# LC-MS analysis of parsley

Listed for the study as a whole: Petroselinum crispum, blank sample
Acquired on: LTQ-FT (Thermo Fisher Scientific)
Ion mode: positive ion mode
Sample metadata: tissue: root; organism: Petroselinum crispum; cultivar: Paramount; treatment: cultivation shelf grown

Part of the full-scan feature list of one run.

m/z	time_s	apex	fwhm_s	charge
555.4194	5836	2.0e5	19	-
328.2269	5846	4.5e5	23	1
603.4154	5846	2.8e5	23	1
531.3827	5846	2.1e5	23	1
327.2710	5854	2.1e5	622	-
610.1841	5931	2.5e5	106	1
599.4096	5965	2.1e5	37	1
640.5647	5968	4.6e5	36	-
268.2058	5973	1.7e6	25	1
666.6029	5973	1.2e6	32	1
471.3617	5973	1.1e6	21	1
697.5332	5973	1.0e6	21	1
309.2322	5973	5.1e5	25	1
512.3879	5973	4.7e5	21	1
643.5862	5973	4.5e5	32	1
783.6452	5973	4.4e5	21	1
453.3512	5973	4.3e5	25	1
738.5600	5973	3.5e5	21	1
282.2789	5973	3.2e5	32	1
639.5553	5973	3.2e5	36	-
715.5434	5973	2.9e5	21	1
824.6720	5973	2.8e5	21	-
869.7592	5973	2.5e5	25	1
951.8416	5973	2.1e5	32	1
475.3931	6009	1.9e5	17	-
610.1845	6016	2.6e5	59	1
603.4159	6019	3.1e5	25	1
467.2793	6023	3.7e5	14	1
971.5084	6023	2.2e5	50	1
619.4481	6030	7.6e5	14	1
449.2686	6041	4.1e5	18	1
447.2297	6048	3.5e5	14	1
440.3161	6048	2.3e5	14	-
286.2163	6048	1.9e5	12	-
431.2551	6048	1.8e5	11	-
426.3001	6050	4.4e5	14	1
484.3055	6053	1.2e6	15	1
950.5783	6053	1.0e6	15	1
505.2352	6053	3.6e5	15	1
393.2429	6053	3.5e5	15	1
537.3334	6053	1.9e5	18	1
391.2628	6059	2.5e6	15	1
436.3207	6059	5.3e5	15	1
408.2897	6059	4.8e5	15	-
422.3051	6059	4.7e5	15	1
429.2191	6059	4.3e5	15	1
803.5006	6059	3.1e5	13	-
413.2447	6059	3.0e5	15	1
461.3161	6059	2.8e5	15	-
409.2735	6070	1.0e6	22	1
447.2293	6070	2.8e5	19	-
440.3162	6070	1.9e5	15	-
592.5484	6074	4.2e5	20	1
538.3893	6074	2.3e5	19	1
280.2634	6074	2.2e5	20	-
603.4161	6096	3.7e5	38	1
336.3260	6096	2.0e5	20	-
808.4204	6115	4.0e5	28	1
391.2631	6119	6.7e5	19	1
607.2549	6149	2.4e5	15	1
666.6035	6160	3.5e5	152	1
491.3155	6167	2.4e5	13	1
762.4145	6173	1.8e5	13	-
538.3894	6187	2.7e5	15	-
423.2893	6191	3.9e5	16	-
454.3318	6191	3.8e5	16	1
425.2694	6195	1.9e5	19	-
486.3213	6200	1.9e5	19	1
455.2788	6223	2.9e5	20	1
600.4158	6232	6.8e5	35	1
599.4096	6232	5.7e5	35	-
415.2607	6242	1.1e6	16	1
463.3318	6242	2.0e5	13	1
375.2680	6244	2.1e6	16	1
807.5328	6244	1.7e6	13	1
410.3051	6244	9.5e5	16	1
431.2345	6244	9.2e5	16	1
823.5063	6244	8.2e5	13	1
802.5759	6244	6.7e5	16	1
505.3312	6246	3.3e5	15	1
527.3135	6246	2.5e5	15	1
919.5846	6246	2.4e5	10	1
837.5435	6249	1.8e6	16	1
853.5167	6249	6.2e5	16	1
832.5869	6249	3.6e5	10	1
423.2891	6252	3.5e6	17	1
461.2450	6252	1.0e6	17	1
454.3316	6252	8.8e5	17	1
468.3475	6252	4.5e5	17	1
867.5544	6254	1.9e6	15	1
445.2713	6254	1.7e6	21	1
883.5282	6254	4.3e5	15	1
391.2634	6254	1.9e5	15	1
850.2523	6279	3.6e5	31	1
594.5645	6291	3.3e5	15	1
282.2792	6291	3.1e5	19	-
